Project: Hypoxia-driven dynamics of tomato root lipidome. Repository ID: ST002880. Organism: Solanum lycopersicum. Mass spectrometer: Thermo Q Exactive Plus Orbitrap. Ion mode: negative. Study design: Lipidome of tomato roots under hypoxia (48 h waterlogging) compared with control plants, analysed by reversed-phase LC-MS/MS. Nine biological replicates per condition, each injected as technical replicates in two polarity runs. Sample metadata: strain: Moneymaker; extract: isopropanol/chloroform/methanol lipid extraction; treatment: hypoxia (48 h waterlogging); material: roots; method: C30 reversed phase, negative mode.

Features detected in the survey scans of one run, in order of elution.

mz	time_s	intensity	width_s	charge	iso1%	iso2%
113.024	1467	8.5e4	8	-	-	-
189.888	1467	7.3e4	22	-	-	-
138.019	1469	2.6e5	15	-	-	-
187.888	1469	8.3e4	22	-	-	-
210.848	1469	5.9e4	19	-	-	-
124.990	1469	5.3e4	25	-	-	-
720.958	1469	5.3e4	6	-	-	-
134.893	1472	2.9e5	20	-	-	-
136.890	1472	1.1e5	20	-	-	-
112.998	1472	7.1e4	11	-	-	-
209.849	1472	6.6e4	19	-	-	-
212.849	1473	8.8e4	20	-	-	-
793.656	1473	7.3e4	6	1	46	-
206.850	1473	6.1e4	19	-	-	-
113.023	1475	2.8e5	14	-	-	-
162.892	1475	1.3e5	23	-	-	-
127.039	1475	9.1e4	8	-	-	-
885.683	1475	7.7e4	14	1	87	-
134.921	1475	6.6e4	23	-	-	-
370.222	1476	5.1e5	23	1	24	-
113.925	1476	2.8e5	23	-	-	-
133.922	1476	2.6e5	23	1	10	-
415.224	1476	2.1e5	23	1	27	-
768.673	1476	1.9e5	8	1	45	-
130.928	1476	1.2e5	23	-	-	-
159.893	1476	8.9e4	24	-	-	-
164.895	1476	5.3e4	25	-	-	-
383.259	1478	4.3e5	23	1	28	8
100.925	1478	2.0e5	23	-	-	-
551.199	1478	1.5e5	11	1	31	-
437.206	1478	1.4e5	13	1	27	-
597.189	1478	1.3e5	10	1	36	-
926.686	1478	1.3e5	8	1	50	-
176.912	1478	1.0e5	8	-	-	-
160.892	1478	9.9e4	23	-	-	-
836.661	1478	7.6e4	7	-	-	-
118.935	1478	7.1e4	23	-	-	-
407.169	1478	6.7e4	22	-	-	-
882.651	1478	6.6e4	7	1	61	-
145.050	1480	4.1e5	39	-	-	-
156.980	1480	3.9e5	24	1	6	12
226.978	1480	3.5e5	10	-	-	-
997.749	1480	2.3e5	8	1	48	-
117.918	1480	1.8e5	23	-	-	-
726.662	1480	1.3e5	8	-	-	-
160.917	1480	1.2e5	23	-	-	-
248.960	1480	8.2e4	10	-	-	-
643.179	1480	7.6e4	11	-	-	-
236.930	1480	5.3e4	24	-	-	-
112.946	1481	1.4e5	7	-	-	-
845.652	1481	1.2e5	7	1	47	21
127.039	1483	8.5e4	7	-	-	-
112.998	1484	8.2e4	25	-	-	-
738.662	1485	3.0e5	8	1	54	16
313.079	1486	9.8e4	6	-	-	-
165.040	1486	9.4e4	6	-	-	-
239.060	1487	1.4e5	5	-	-	-
828.650	1490	5.2e5	8	1	51	15
942.717	1493	4.7e5	9	1	58	20
236.083	1493	2.4e5	448	-	-	-
597.189	1493	1.9e5	13	1	39	12
112.981	1493	1.8e5	15	-	-	-
222.030	1493	6.8e4	186	-	-	-
206.883	1493	5.7e4	16	-	-	-
138.019	1495	2.8e5	49	-	-	-
551.199	1495	2.3e5	16	1	33	-
133.922	1495	2.2e5	21	1	15	-
112.980	1495	2.1e5	13	-	-	-
101.932	1495	2.1e5	21	-	-	-
117.918	1495	1.7e5	21	-	-	-
118.926	1495	1.3e5	21	-	-	-
188.887	1495	1.2e5	19	-	-	-
159.893	1495	1.1e5	19	-	-	-
299.919	1495	8.3e4	16	-	-	-
161.893	1495	8.2e4	18	-	-	-
192.890	1495	8.0e4	18	-	-	-
146.922	1497	4.4e5	228	-	-	-
342.855	1497	2.3e5	16	-	-	-
160.973	1497	1.8e5	21	-	-	-
224.880	1497	1.7e5	18	-	-	-
218.878	1497	1.5e5	18	-	-	-
180.972	1497	1.2e5	15	-	-	-
112.990	1497	1.0e5	52	-	-	-
980.769	1497	9.2e4	8	-	-	-
288.865	1497	7.3e4	13	-	-	-
210.916	1497	7.2e4	15	-	-	-
332.827	1497	6.8e4	11	-	-	-
284.867	1497	6.6e4	13	-	-	-
287.866	1497	6.6e4	16	-	-	-
101.940	1497	5.9e4	15	-	-	-
257.909	1497	5.8e4	11	-	-	-
112.977	1497	5.6e4	12	-	-	-
248.960	1498	4.7e5	11	1	6	-
222.878	1498	4.4e5	16	-	-	-
118.923	1498	3.0e5	16	-	-	-
220.877	1498	2.9e5	16	-	-	-
341.857	1498	1.8e5	17	-	-	-
112.987	1498	1.8e5	45	-	-	-
221.878	1498	1.5e5	16	-	-	-
187.888	1498	1.1e5	18	-	-	-
